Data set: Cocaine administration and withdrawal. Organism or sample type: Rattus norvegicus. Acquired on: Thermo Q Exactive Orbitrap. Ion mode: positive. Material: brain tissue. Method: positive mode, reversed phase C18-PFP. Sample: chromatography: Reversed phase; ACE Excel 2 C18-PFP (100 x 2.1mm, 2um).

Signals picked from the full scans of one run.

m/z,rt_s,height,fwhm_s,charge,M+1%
684.5,187,1.7e5,3,1,21
810.4,187,1.5e5,2,-,-
648.8,187,1.4e5,2,1,41
758.0,188,2.4e6,2,-,-
606.6,188,1.2e6,2,-,-
757.2,188,3.0e5,3,-,-
662.4,188,2.7e5,2,1,20
855.3,188,1.6e5,3,-,-
752.1,188,2.9e5,3,1,27
719.9,189,2.8e5,3,1,22
95.8,190,2.3e5,4,-,-
959.6,190,1.8e5,2,1,29
720.3,190,1.9e5,5,-,-
520.3,190,3.3e5,2,1,20
722.0,191,5.4e5,3,-,-
902.1,191,5.0e5,2,-,-
763.1,192,2.5e5,4,1,35
601.7,192,2.1e5,3,-,-
762.8,193,1.6e5,3,-,-
719.1,193,8.3e5,2,-,-
898.6,193,7.4e5,3,-,-
599.3,193,2.4e5,3,1,10
223.0,194,1.7e5,2,1,22
892.7,194,1.5e5,2,1,17
994.4,194,1.6e5,2,-,-
741.2,195,2.5e5,3,1,31
192.1,195,1.7e5,2,1,20
564.3,196,2.7e5,2,1,33
102.2,197,3.9e5,111,-,-
151.2,198,1.6e6,3,1,18
150.2,198,1.7e5,3,-,-
753.1,198,1.5e5,3,1,27
794.5,199,1.5e5,3,-,-
782.5,199,1.3e5,2,-,-
608.3,202,1.8e5,2,1,33
760.2,202,1.3e5,2,-,-
817.6,202,1.4e5,4,-,-
817.1,203,2.6e5,2,1,30
204.2,204,3.1e5,2,1,23
247.2,204,1.9e5,3,1,18
95.6,204,1.6e5,7,-,-
470.0,205,4.7e5,2,1,22
453.4,205,3.1e5,2,1,26
475.4,205,1.6e5,2,1,31
130.2,205,1.5e5,2,-,-
182.2,207,2.1e6,3,1,15
377.6,207,5.2e5,3,1,38
361.8,207,3.4e5,3,1,26
382.9,207,2.8e5,2,-,-
595.9,207,2.6e5,2,-,-
596.9,207,2.1e5,3,-,-
593.9,207,1.8e5,3,-,-
597.9,207,1.7e5,3,1,61
657.5,207,1.6e5,2,1,31
383.9,207,1.5e5,2,1,32
181.2,208,7.9e6,3,-,-
198.0,208,7.8e6,3,1,25
203.1,208,7.1e5,3,-,-
360.7,208,6.7e5,2,-,-
135.2,208,3.5e5,3,-,-
594.9,208,2.6e5,3,-,-
359.8,208,1.9e5,3,-,-
737.5,208,1.8e5,3,1,17
448.8,208,1.5e5,3,-,-
180.3,208,1.3e6,3,-,-
377.3,208,3.7e5,3,-,-
767.4,208,2.0e5,3,1,15
849.8,208,1.7e5,4,1,39
96.1,209,3.8e5,5,-,-
357.3,211,2.7e5,2,-,-
389.3,211,1.3e5,2,-,-
379.3,215,2.2e5,2,-,-
813.1,216,1.5e5,3,-,-
401.3,219,2.8e5,2,-,-
280.2,220,1.7e5,3,1,24
168.1,221,2.2e5,3,-,-
151.2,221,1.3e6,2,1,13
167.0,221,6.0e5,3,-,-
300.0,221,3.1e5,2,1,23
182.9,221,1.5e5,3,-,-
416.0,221,1.3e5,2,1,39
150.2,222,5.3e6,2,-,-
299.0,222,6.7e5,2,-,-
181.9,222,4.9e5,3,-,-
298.1,222,2.2e5,2,-,-
172.1,222,1.7e5,3,-,-
166.3,222,1.4e5,3,-,-
149.3,222,4.2e5,2,-,-
423.4,222,2.6e5,2,1,8
916.5,223,2.8e5,3,1,30
180.1,224,6.8e5,2,-,-
917.0,224,2.8e5,2,-,-
163.1,224,2.1e5,3,-,-
916.2,224,1.5e5,3,1,54
852.3,225,1.4e5,3,1,27
96.0,225,3.4e5,9,-,-
445.4,226,3.9e5,2,1,9
95.6,226,1.6e5,2,-,-
849.4,226,2.9e5,2,-,-
848.6,226,2.5e5,3,-,-
171.2,227,2.1e6,3,1,11
243.1,227,3.1e5,2,1,19
341.0,227,1.8e5,2,1,25
467.4,229,3.0e5,2,-,-
319.0,231,5.8e5,3,-,-
301.2,231,4.2e5,2,-,-
603.0,231,3.9e5,2,-,-
603.9,231,3.5e5,2,1,51
302.1,231,3.2e5,2,1,35
320.0,231,2.8e5,2,1,35
318.2,231,2.6e5,3,-,-
602.2,231,1.6e5,2,-,-
300.2,231,1.5e5,3,-,-
489.4,232,2.4e5,2,-,-
195.9,232,2.8e5,45,-,-
511.4,234,2.7e5,2,-,-
212.0,235,2.2e5,3,-,-
147.0,235,1.4e5,6,-,-
533.5,237,2.8e5,2,-,-
220.0,237,1.7e5,2,-,-
366.3,238,7.8e5,2,1,21
555.4,239,2.6e5,2,1,53
577.5,241,2.4e5,2,1,15
952.3,241,1.4e5,2,-,-
951.7,241,1.5e5,3,-,-
957.2,241,1.4e5,3,1,60
599.5,243,1.9e5,2,1,12
139.2,245,3.1e5,3,1,10
212.1,245,5.1e5,3,-,-
195.2,245,2.4e5,3,-,-
213.0,245,1.5e5,3,1,19
621.5,245,1.6e5,2,1,11
846.6,246,2.5e5,3,1,41
840.9,246,2.2e5,3,-,-
908.9,246,3.7e5,3,1,17
908.4,247,3.0e5,4,-,-
846.0,247,1.4e5,3,-,-
840.5,247,1.4e5,3,-,-
975.6,247,1.5e5,3,1,48
643.6,247,1.5e5,2,1,26
449.8,249,1.8e5,2,-,-
96.0,250,3.3e5,4,-,-
811.5,250,1.9e5,2,1,41
464.5,250,1.5e5,2,-,-
806.0,250,1.4e5,3,-,-
95.6,251,2.1e5,12,-,-
806.4,251,1.7e5,4,1,18
870.0,252,2.0e5,2,1,70
864.9,252,2.0e5,3,1,56
479.1,252,1.5e5,2,-,-
932.6,252,4.2e5,3,-,-
999.5,253,1.4e5,3,-,-
493.8,254,1.8e5,3,-,-
508.6,255,1.9e5,2,-,-
971.8,256,2.6e5,3,-,-
972.2,256,4.1e5,3,1,18
966.8,256,2.9e5,3,1,13
523.3,256,2.1e5,2,-,-
198.1,256,1.6e5,3,-,-
977.6,257,3.7e5,2,1,25
966.4,257,2.7e5,3,-,-
979.2,257,1.5e5,4,1,76
537.8,258,2.6e5,2,-,-
552.6,258,2.1e5,2,-,-
567.3,260,2.2e5,2,-,-
581.9,261,1.7e5,2,-,-
920.3,262,2.4e5,2,1,33
596.5,262,1.4e5,2,-,-
914.7,262,1.4e5,3,-,-
909.1,263,1.6e5,3,1,34
611.3,263,1.6e5,3,1,26
96.8,264,2.1e6,44,1,3
242.0,268,1.8e6,2,1,14
225.2,268,7.7e5,2,-,-
90.1,268,4.2e5,116,-,-
256.7,268,2.2e5,2,1,26
226.1,269,7.5e5,3,-,-
227.1,269,3.0e5,3,1,20
256.0,269,2.2e5,3,-,-
209.2,269,2.9e5,2,-,-
96.1,269,3.6e5,3,-,-
199.0,269,3.1e5,3,1,22
95.6,272,1.5e5,7,-,-
256.1,281,2.4e5,2,1,15
239.2,282,1.9e5,2,1,22
158.2,283,3.8e5,2,1,12
396.2,284,1.4e5,2,-,-
279.2,286,1.7e5,2,1,17
915.9,288,1.3e5,2,-,-
882.1,289,1.8e5,3,-,-
952.4,289,1.8e5,3,1,53
930.1,289,1.3e5,2,1,94
961.1,289,2.9e5,2,1,73
911.4,289,2.4e5,3,-,-
966.8,289,2.4e5,2,1,73
977.9,289,2.4e5,2,-,-
997.5,289,1.7e5,3,-,-
982.6,289,1.5e5,3,1,73
907.6,289,1.4e5,3,-,-
971.6,290,2.2e5,2,-,-
998.5,290,2.1e5,4,-,-
954.4,290,1.9e5,2,-,-
912.7,290,1.8e5,4,-,-
928.4,290,1.7e5,3,-,-
979.4,290,1.7e5,3,-,-
910.3,290,1.6e5,4,-,-
946.7,290,1.5e5,3,-,-
983.0,291,1.5e5,4,-,-
809.8,291,1.5e5,3,-,-
225.3,291,3.2e5,2,1,19
979.9,291,2.1e5,3,-,-
933.9,291,2.0e5,5,1,44
969.6,291,2.0e5,3,-,-
826.7,292,2.0e5,4,-,-
906.9,292,2.0e5,5,-,-
878.9,292,2.4e5,5,-,-
803.5,292,2.1e5,4,-,-
937.1,292,1.5e5,6,1,71
936.8,293,2.2e5,5,1,47
209.2,297,4.9e5,2,1,14
468.2,298,2.6e5,2,1,22
95.7,298,2.5e5,4,-,-
311.3,303,5.8e5,3,1,23
330.0,303,1.8e5,2,-,-
306.2,303,5.5e6,2,1,18
289.0,303,8.8e5,2,1,17
288.3,303,1.5e5,3,-,-
540.2,305,2.5e5,2,1,30
325.1,305,1.4e5,2,-,-
165.0,305,1.4e5,24,-,-
341.9,306,2.6e5,2,1,24
277.9,307,2.0e5,2,-,-
246.1,307,1.9e5,2,1,19
260.0,307,1.6e5,2,1,27
324.4,308,1.2e6,2,1,24
346.3,308,1.3e5,2,-,-
323.5,309,2.1e5,2,-,-
332.1,309,4.7e5,2,1,21
337.3,309,2.6e5,3,1,24
612.2,310,1.4e5,2,1,30
198.9,312,2.4e5,24,-,-
361.1,314,3.2e6,2,1,19
378.2,314,1.3e7,2,1,21
383.3,314,1.4e6,2,1,22
329.9,314,3.1e5,2,1,20
279.1,314,2.7e5,3,1,23
360.4,314,3.7e5,2,-,-
335.2,314,1.4e5,3,-,-
334.1,315,3.3e5,2,-,-
87.1,316,4.6e5,27,1,7
290.0,320,1.6e5,3,-,-
433.1,322,4.5e6,2,1,21
455.4,322,3.3e6,2,1,22
450.2,322,1.7e7,2,1,25
492.1,322,2.0e5,3,1,51
522.1,322,1.7e5,2,-,-
236.4,322,1.6e5,2,-,-
494.4,324,1.6e5,2,1,35
368.1,324,1.3e5,2,-,-
102.2,324,3.3e5,5,1,11
520.5,326,1.4e5,2,-,-
394.1,327,2.8e5,2,1,27
399.4,327,1.3e5,3,1,23
605.6,327,1.5e5,2,-,-
522.3,327,1.2e7,2,1,29
527.5,327,3.3e6,2,1,31
505.1,327,3.0e6,2,1,24
564.1,327,1.9e5,3,1,42
281.3,328,1.9e5,2,-,-
606.2,328,1.3e5,6,-,-
370.2,328,5.3e5,2,1,28
375.3,328,2.3e5,2,1,28
656.2,330,1.7e5,5,1,46
102.2,330,4.0e5,4,1,9
346.2,330,3.0e5,2,1,29
351.4,330,1.4e5,2,1,22
496.4,331,2.1e5,2,1,25
396.1,332,7.5e5,2,1,26
401.4,332,3.1e5,2,1,28
594.3,333,9.4e6,3,1,30
599.5,333,2.5e6,3,1,34
577.2,333,1.2e6,2,1,38
480.3,333,4.0e5,2,1,23
576.6,333,2.1e5,3,-,-
320.2,333,1.9e5,3,1,26
325.3,333,1.5e5,3,1,23
372.2,333,4.7e5,2,1,22
377.4,333,1.9e5,2,-,-
538.3,337,2.6e5,5,-,-
343.0,337,1.8e5,3,-,-
666.4,338,4.6e6,2,1,38
671.6,338,1.7e6,2,1,42
649.2,338,5.4e5,2,1,33
348.2,338,2.3e5,2,1,26
353.3,338,1.6e5,3,1,37
322.2,339,2.3e5,3,1,21
327.3,339,1.6e5,2,1,21
374.1,341,1.5e6,2,1,21
379.4,341,4.5e5,3,1,21
734.3,341,3.1e5,2,-,-
734.9,341,3.0e5,2,1,46
357.3,341,1.6e5,3,1,28
378.4,343,2.9e5,2,-,-
738.3,344,8.6e5,2,1,43
743.7,344,1.7e5,2,1,53
632.3,348,3.3e5,7,1,44
161.0,349,2.0e5,23,-,-
167.1,349,1.3e5,19,-,-
660.3,349,2.7e5,6,1,49
810.4,349,1.8e5,3,1,53
414.3,349,1.3e5,3,1,18
370.9,351,1.9e5,3,1,26
615.6,351,1.3e5,5,-,-
665.6,351,1.3e5,5,-,-
610.2,351,3.3e5,13,1,47
391.1,351,2.0e5,3,1,25
413.3,351,1.6e5,2,-,-
742.3,351,1.3e5,4,1,45
376.2,351,5.7e5,3,1,29
381.4,351,3.3e5,3,1,25
359.2,351,1.4e5,3,1,33
738.6,352,3.0e5,2,1,29
388.1,352,1.3e5,3,1,31
417.4,355,5.9e5,4,1,26
410.3,356,1.9e5,3,-,-
805.2,356,1.6e7,2,-,-
806.8,356,8.4e6,3,-,-
810.2,356,2.3e6,3,-,-
809.1,356,5.2e5,3,-,-
412.9,356,2.0e5,4,1,19
495.9,356,1.8e5,3,1,45
395.2,357,1.1e7,3,1,24
811.0,357,9.8e6,3,1,45
620.3,357,6.0e5,3,-,-
619.2,357,2.4e5,4,-,-
802.7,357,2.0e5,4,-,-
603.7,357,1.8e5,3,1,31
826.6,357,1.7e5,3,1,53
185.1,357,1.4e5,4,-,-
265.0,357,1.3e5,3,1,23
411.5,357,1.6e6,3,-,-
621.2,357,7.1e5,2,1,30
454.0,357,4.4e5,4,1,33
728.4,357,1.4e5,2,1,49
453.3,357,1.3e5,5,-,-
409.8,358,1.6e5,4,-,-
495.4,358,1.5e5,3,-,-
438.8,358,1.5e5,3,-,-
410.9,358,4.5e5,3,-,-
204.0,361,2.9e5,5,-,-
207.9,361,2.6e5,4,-,-
206.7,361,6.2e5,4,-,-
200.8,361,2.0e5,18,-,-
172.9,361,1.2e6,4,-,-
204.8,361,1.1e6,4,1,18
328.7,361,5.8e5,3,1,34
326.7,361,5.2e5,3,-,-
330.8,361,5.0e5,3,1,24
198.8,361,5.0e5,19,1,16
177.0,361,4.3e5,4,-,-
208.7,361,4.2e5,4,1,12
282.6,361,3.0e5,14,1,14
532.1,361,3.0e5,4,1,38
332.7,361,2.3e5,3,1,30
288.1,361,1.5e5,3,-,-
174.9,362,6.9e5,4,-,-
161.0,362,2.8e5,4,-,-
256.8,362,2.5e5,3,1,14
288.5,362,2.3e5,4,-,-
176.1,362,1.8e5,4,-,-
274.7,362,1.3e5,3,-,-
268.7,362,1.8e5,14,1,13
608.3,364,2.5e5,16,1,46
636.3,365,2.5e5,12,-,-
638.2,365,3.5e5,9,1,54
658.3,366,4.4e5,6,1,48
637.4,366,2.1e5,7,-,-
198.2,368,1.4e5,8,-,-
186.8,373,4.0e5,7,-,-
634.2,373,2.0e5,8,-,-
145.2,374,1.7e5,23,-,-
172.9,375,3.6e5,2,1,20
206.7,375,2.1e5,2,-,-
181.0,375,5.8e5,7,-,-
204.7,375,3.6e5,3,-,-
139.1,375,3.3e5,5,-,-
153.1,375,2.0e5,5,-,-
212.6,375,1.9e5,3,-,-
90.2,376,1.6e5,6,-,-
180.3,376,2.2e5,8,-,-
182.0,377,4.2e5,5,-,-
125.2,377,2.1e5,7,-,-
195.2,378,3.7e5,13,-,-
194.0,378,1.5e5,14,-,-
96.8,378,1.1e6,12,1,4
95.8,378,1.6e5,3,-,-
164.2,378,1.5e5,24,-,-
195.8,379,2.1e6,11,1,16
209.8,384,2.2e5,31,-,-
165.0,385,2.8e5,24,-,-
